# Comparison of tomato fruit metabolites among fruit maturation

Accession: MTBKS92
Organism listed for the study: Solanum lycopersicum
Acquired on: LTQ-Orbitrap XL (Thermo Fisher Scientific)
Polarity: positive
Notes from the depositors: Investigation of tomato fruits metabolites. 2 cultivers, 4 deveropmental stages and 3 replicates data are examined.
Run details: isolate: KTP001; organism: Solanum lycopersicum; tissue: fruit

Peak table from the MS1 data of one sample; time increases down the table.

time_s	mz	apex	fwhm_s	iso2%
10	577.973	3.8e4	21	-
12	199.312	5.1e4	8	-
12	327.075	4.3e4	13	-
13	195.088	2.8e5	8	-
13	577.798	4.0e4	8	-
15	327.085	4.8e4	13	-
19	195.088	2.7e5	8	-
19	577.871	4.2e4	13	-
21	577.833	3.4e4	11	-
29	578.364	5.0e4	8	-
30	195.088	2.8e5	9	-
42	327.074	2.6e5	6	-
42	187.082	1.7e5	7	-
42	255.939	1.3e5	5	-
42	577.904	1.2e5	7	-
44	130.040	3.1e5	5	-
44	145.017	3.1e5	6	-
44	214.918	2.9e5	5	-
44	199.307	2.9e5	6	-
44	186.044	2.7e5	6	-
44	327.068	2.7e5	7	-
44	227.984	2.7e5	5	-
44	218.984	2.6e5	5	-
44	122.537	2.5e5	7	-
44	143.997	2.3e5	6	-
44	261.031	2.1e5	5	-
44	231.035	2.1e5	5	-
44	160.993	2.0e5	5	-
44	257.977	2.0e5	5	-
44	296.943	1.9e5	5	-
44	190.055	1.8e5	6	-
44	190.050	1.8e5	6	-
44	129.979	1.8e5	5	-
44	190.065	1.7e5	9	-
44	190.060	1.6e5	9	-
44	190.046	1.6e5	6	-
44	577.782	1.6e5	7	-
44	190.068	1.6e5	6	-
44	189.097	1.6e5	6	-
44	190.039	1.6e5	9	-
44	148.976	1.5e5	5	-
44	190.072	1.4e5	7	-
44	577.941	1.4e5	9	-
44	190.042	1.4e5	7	-
44	197.041	1.3e5	6	-
44	190.034	1.3e5	6	-
44	122.532	1.3e5	5	-
44	255.944	1.3e5	5	-
44	112.112	1.3e5	9	-
44	213.024	1.2e5	6	-
44	472.248	1.1e5	6	-
44	174.025	1.1e5	7	-
44	198.516	1.1e5	6	-
44	125.040	1.1e5	5	-
44	190.026	1.0e5	6	-
44	130.526	1.0e5	6	-
44	346.956	1.0e5	6	-
44	577.958	1.0e5	9	-
44	577.827	1.0e5	7	-
44	190.030	9.9e4	7	-
44	143.050	9.4e4	6	-
44	577.871	9.2e4	6	-
44	577.842	8.9e4	9	-
44	577.769	8.8e4	7	-
44	104.526	8.8e4	4	-
44	680.037	8.0e4	6	-
44	577.852	7.6e4	6	-
44	190.092	7.5e4	7	-
44	199.225	7.4e4	6	-
44	199.389	7.1e4	6	-
44	794.064	6.9e4	9	-
44	125.038	6.9e4	5	-
44	190.022	6.8e4	7	-
44	190.018	6.8e4	6	-
44	199.320	6.8e4	6	-
44	131.542	6.7e4	7	-
44	578.044	6.4e4	14	-
44	797.226	6.3e4	16	-
44	190.120	4.9e4	5	-
44	190.106	4.5e4	21	-
44	190.013	4.2e4	22	-
44	189.981	4.2e4	6	-
44	190.124	3.9e4	21	-
44	198.507	3.5e4	15	-
45	113.532	2.0e5	6	-
45	578.092	1.8e5	9	-
45	327.084	1.6e5	9	-
45	577.919	1.6e5	6	-
45	577.983	1.5e5	9	-
45	199.303	1.5e5	7	-
45	190.075	1.5e5	6	-
45	578.032	1.3e5	25	-
45	190.037	1.2e5	10	-
45	149.953	1.2e5	5	-
45	190.083	1.2e5	9	-
45	578.141	1.2e5	11	-
45	577.974	1.2e5	7	-
45	263.933	1.1e5	5	-
45	190.087	1.1e5	33	-
45	457.085	9.0e4	9	-
45	151.028	7.8e4	5	-
45	190.103	7.2e4	5	-
45	140.962	7.2e4	5	-
45	190.095	6.9e4	6	-
45	198.521	6.2e4	13	-
45	578.060	6.1e4	7	-
45	578.216	6.0e4	14	-
45	199.325	5.7e4	6	-
45	114.004	5.6e4	6	-
45	198.518	5.3e4	31	-
46	129.102	2.7e5	5	-
46	112.087	1.7e5	10	-
46	578.122	8.3e4	10	-
46	577.990	8.1e4	27	-
47	147.169	1.9e5	9	-
49	185.069	2.1e5	5	-
49	234.181	1.7e5	9	-
49	429.240	1.4e5	8	-
49	293.027	1.4e5	21	-
49	225.052	5.5e4	5	-
50	330.983	2.7e5	7	-
50	578.238	5.4e4	18	-
51	169.020	1.8e5	4	-
51	246.181	1.5e5	4	-
51	199.309	1.4e5	9	-
52	543.132	2.4e5	19	-
52	327.063	2.3e5	13	-
52	578.077	1.3e5	22	-
52	578.009	9.9e4	8	-
52	546.597	8.8e4	8	-
52	578.152	8.7e4	17	-
54	446.187	2.4e5	4	-
54	192.055	2.3e5	8	-
54	118.085	2.1e5	9	-
54	105.068	1.1e5	7	-
54	577.908	9.1e4	14	-
54	201.016	8.7e4	12	-
54	142.086	7.6e4	11	-
54	270.118	7.6e4	8	-
54	190.102	5.3e4	19	-
55	191.103	2.6e5	5	-
55	157.061	2.0e5	6	-
55	307.042	1.4e5	5	-
55	577.872	1.3e5	8	-
55	432.171	1.1e5	6	-
55	475.177	9.8e4	14	-
55	577.778	8.0e4	5	-
55	233.006	7.7e4	15	-
55	190.009	4.1e4	30	-
55	199.291	3.8e4	19	-
56	361.053	2.9e5	21	-
56	184.073	2.9e5	10	-
56	268.104	2.6e5	4	-
56	310.113	2.4e5	9	-
56	148.097	2.2e5	5	-
56	204.087	2.0e5	10	-
56	187.108	1.9e5	5	-
56	578.054	1.9e5	9	-
56	258.109	1.8e5	5	-
56	101.060	1.8e5	30	-
56	138.057	1.8e5	5	-
56	148.055	1.8e5	6	-
56	393.043	1.6e5	4	-
56	190.058	1.5e5	19	-
56	330.058	1.4e5	4	-
56	136.062	1.4e5	6	-
56	149.057	1.2e5	10	-
56	168.066	1.2e5	8	-
56	158.081	1.1e5	9	-
56	152.071	1.1e5	10	-
56	222.097	1.1e5	6	-
56	162.022	1.1e5	4	-
56	377.048	1.1e5	4	-
56	190.081	1.0e5	20	-
56	131.034	1.0e5	10	-
56	194.048	1.0e5	5	-
56	206.102	9.0e4	5	-
56	148.052	8.9e4	12	-
56	322.055	8.8e4	12	-
56	190.090	8.7e4	21	-
56	148.051	8.7e4	15	-
56	199.298	7.8e4	9	-
56	198.511	7.7e4	22	-
56	229.155	7.6e4	6	-
56	148.049	7.1e4	12	-
56	218.102	6.3e4	10	-
56	276.119	6.2e4	11	-
56	190.099	6.2e4	18	-
56	309.129	5.6e4	15	-
56	199.284	4.1e4	20	-
56	199.315	3.8e4	32	-
56	140.503	3.7e4	14	-
56	189.990	3.4e4	17	-
56	189.997	3.4e4	7	-
58	327.054	2.0e5	10	-
58	151.062	1.9e5	6	-
58	129.018	1.6e5	4	-
58	152.054	1.6e5	6	-
58	190.078	1.3e5	30	-
58	340.087	1.2e5	4	-
58	174.076	1.2e5	8	-
58	577.810	1.2e5	5	-
58	118.089	9.0e4	5	-
58	131.047	8.9e4	15	-
58	241.155	8.6e4	11	-
58	198.512	7.9e4	17	-
58	277.032	7.7e4	5	-
58	457.073	6.2e4	19	-
58	658.189	6.0e4	10	-
58	263.087	5.1e4	12	-
58	616.009	4.7e4	10	-
59	101.071	3.0e5	14	-
59	138.091	2.8e5	6	-
59	407.031	1.4e5	13	-
59	195.088	1.4e5	5	-
59	105.037	1.0e5	10	-
59	577.933	9.3e4	10	-
59	599.058	8.7e4	9	-
59	123.044	6.0e4	5	-
59	305.027	4.5e4	11	-
60	270.944	1.9e5	11	-
60	498.929	1.4e5	11	-
60	803.089	1.3e5	9	-
60	690.956	9.7e4	9	-
60	284.080	8.2e4	10	-
60	588.097	6.9e4	14	-
60	198.507	6.2e4	12	-
62	577.897	1.1e5	16	-
62	134.064	9.2e4	16	-
62	577.886	8.9e4	13	-
62	444.986	5.7e4	11	-
62	613.060	5.4e4	6	-
62	176.122	4.8e4	10	-
62	304.150	4.7e4	13	-
62	114.055	4.6e4	13	-
62	767.158	4.4e4	8	-
63	176.092	2.6e5	21	-
63	230.980	8.9e4	7	-
63	578.136	8.1e4	7	-
63	578.068	7.9e4	14	-
63	578.115	7.1e4	10	-
63	296.058	6.7e4	13	-
63	159.076	3.7e4	13	-
63	256.030	3.6e4	10	-
64	327.040	1.5e5	10	-
64	575.130	1.0e5	13	-
64	269.949	8.8e4	8	-
64	230.102	7.7e4	60	-
64	397.064	5.4e4	16	-
64	214.048	4.4e4	8	-
65	587.094	2.6e5	15	-
65	327.046	1.5e5	5	-
65	199.308	1.2e5	5	-
65	557.120	7.9e4	11	-
65	577.741	6.3e4	13	-
65	302.039	6.1e4	8	-
65	577.830	5.6e4	8	-
65	164.064	5.1e4	21	-
65	140.071	4.9e4	16	-
65	110.009	4.1e4	12	-
65	794.047	4.0e4	8	-
66	395.067	2.7e5	16	-
66	474.218	8.3e4	7	-
66	326.116	6.2e4	9	-
66	589.090	4.6e4	12	-
66	282.087	4.5e4	11	-
66	315.048	4.1e4	11	-
66	312.165	4.1e4	6	-
66	477.164	3.5e4	13	-
67	343.124	1.4e5	17	-
67	603.072	6.9e4	17	-
67	111.044	6.5e4	28	-
67	186.076	6.0e4	11	-
69	289.092	9.5e4	14	-
69	132.108	4.3e4	7	-
69	591.108	3.8e4	8	-
70	577.756	9.9e4	11	-
70	126.055	8.7e4	42	-
70	146.053	6.9e4	24	-
70	810.916	5.0e4	9	-
70	311.001	4.4e4	12	-
70	282.021	4.0e4	58	-
70	271.081	3.8e4	17	-
70	175.060	3.4e4	7	-
71	141.959	5.7e4	6	-
71	259.081	5.4e4	13	-
71	607.080	4.9e4	10	-
71	337.061	4.7e4	9	-
71	261.037	3.6e4	11	-
71	139.075	3.6e4	20	-
72	340.124	1.3e5	8	-
72	427.017	1.3e5	15	-
72	325.043	1.1e5	8	-
72	223.118	5.5e4	30	-
72	203.053	4.6e4	7	-
72	382.029	3.4e4	9	-
73	141.018	2.3e5	6	-
73	397.056	6.7e4	9	-
73	578.228	3.7e4	17	-
75	109.028	7.2e4	39	-
76	386.026	1.3e5	6	-
76	346.047	1.2e5	7	-
76	292.103	1.1e5	10	-
76	128.042	5.3e4	11	-
76	157.086	5.3e4	14	-
76	113.023	4.8e4	31	-
76	393.044	4.0e4	8	-
76	197.117	3.4e4	12	-
77	124.039	1.9e5	7	-
77	349.067	1.6e5	5	-
77	372.114	1.5e5	6	-
77	664.117	1.5e5	5	-
77	238.092	1.4e5	6	-
77	123.055	9.2e4	20	-
77	263.087	9.2e4	6	-
77	337.076	8.6e4	7	-
77	324.059	6.7e4	4	-
77	247.092	6.6e4	4	-
77	339.092	5.8e4	5	-
77	233.992	5.5e4	7	-
77	282.082	5.2e4	7	-
77	172.060	4.2e4	16	-
78	402.088	2.8e5	6	-
78	364.065	2.7e5	6	-
78	385.061	2.6e5	5	-
78	250.038	2.5e5	4	-
78	152.071	2.3e5	5	-
78	105.037	1.8e5	6	-
78	162.022	1.8e5	5	-
78	233.059	1.3e5	5	-
78	321.093	1.1e5	5	-
78	111.008	9.7e4	7	-
78	482.108	7.1e4	5	-
78	164.074	6.7e4	6	-
78	168.066	6.0e4	8	-
78	230.998	5.1e4	6	-
78	125.096	3.4e4	14	-
79	188.092	1.2e5	11	-
79	577.805	9.4e4	8	-
79	131.047	6.8e4	7	-
79	631.008	6.3e4	7	-
81	215.016	2.7e5	12	-
81	438.981	2.4e5	11	-
81	423.017	1.9e5	12	-
81	615.035	1.6e5	6	-
81	407.031	1.3e5	12	-
81	599.058	1.2e5	8	-
81	327.057	1.0e5	18	-
81	167.074	8.3e4	5	-
81	261.144	7.0e4	12	-
81	117.055	5.2e4	38	-
82	409.019	2.8e5	8	-
82	173.140	9.1e4	6	-
82	314.145	7.2e4	6	-
82	212.008	7.0e4	11	-
82	286.092	5.8e4	5	-
82	344.091	4.8e4	6	-
83	195.088	2.6e5	38	-
83	194.085	2.5e5	7	-
83	437.104	2.2e5	6	-
83	241.155	1.8e5	27	-
83	454.130	1.4e5	6	-
83	177.058	1.1e5	6	-
83	327.048	1.0e5	10	-
83	284.134	7.9e4	6	-
83	287.980	6.7e4	30	-
83	264.071	6.2e4	6	-
83	166.072	6.1e4	5	-
83	262.998	5.5e4	37	-
83	423.008	4.5e4	16	-
83	133.050	4.0e4	6	-
84	258.108	1.1e5	6	-
84	577.921	9.5e4	25	-
84	305.063	7.9e4	7	-
84	105.055	6.7e4	7	-
84	158.045	5.3e4	10	-
84	460.973	4.5e4	8	-
84	149.023	4.4e4	25	-
84	100.076	4.0e4	26	-
85	322.107	1.3e5	9	-
85	176.055	9.6e4	8	-
85	327.067	8.8e4	7	-
85	221.092	8.8e4	7	-
85	398.202	7.1e4	7	-
85	312.165	7.0e4	11	-
85	577.778	6.8e4	20	-
85	577.861	6.7e4	34	-
85	428.213	5.1e4	10	-
85	395.067	4.8e4	16	-
85	663.842	4.8e4	10	-
85	658.200	4.0e4	12	-
85	587.094	4.0e4	7	-
85	208.064	3.6e4	10	-
87	199.305	1.6e5	13	-
87	132.115	1.4e5	12	-
87	294.155	9.0e4	12	-
87	142.050	6.7e4	10	-
87	318.191	6.6e4	13	-
87	578.131	6.4e4	7	-
87	578.173	5.9e4	5	-
